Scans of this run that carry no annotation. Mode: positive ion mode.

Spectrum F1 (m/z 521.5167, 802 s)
193.0868 69
197.7751 81
235.0934 57
241.0327 58
306.9507 68
319.2197 66
321.1321 72
384.2839 64
395.4817 65
402.6805 58
419.7031 57
442.4873 69
447.2772 100
451.4927 55
452.8338 58
498.9878 68
518.4044 57
519.2925 59

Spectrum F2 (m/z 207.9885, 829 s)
83.9357 24
98.9649 24
100.9608 39
118.9765 17
120.9573 85
122.9730 34
125.9870 29
134.0955 25
138.9675 18
148.9649 21
156.9753 100
171.0253 14
176.9769 21
186.9337 27

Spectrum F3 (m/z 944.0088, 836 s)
136.0894 15
197.0760 19
233.1114 18
586.7036 10
603.7617 11
626.5422 11
716.6677 19
761.1014 12
764.6086 11
770.7131 12
805.6226 15
810.6356 10
836.9351 12
857.9610 8
887.6185 15
900.6042 11
941.0124 15
943.9963 100

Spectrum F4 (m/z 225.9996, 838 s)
96.9438 45
101.9551 37
105.9464 51
114.9578 42
116.9703 48
118.9200 43
120.9556 51
122.9670 41
124.9814 48
138.9679 100
154.9038 31
156.9688 50
158.9829 42
166.9503 49
171.9400 31
173.1086 43
174.9874 42
184.9676 34

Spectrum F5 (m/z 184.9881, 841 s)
92.0568 37
97.9704 33
98.9622 33
100.9584 51
114.9572 40
116.9532 39
116.9729 100
117.9649 34
118.9701 67
126.9720 61
128.9719 37
133.9782 39
138.9559 33
149.9555 31
156.9830 38
159.9688 33
164.9162 34
169.0224 32

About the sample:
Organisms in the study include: Acropora, Porites
MS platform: maXis
Run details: transect sample: C; method: maXis qTOF positive mode; extract: 70% methanol; setting: Starbuck island; material: coral or algae tissue disc
Study: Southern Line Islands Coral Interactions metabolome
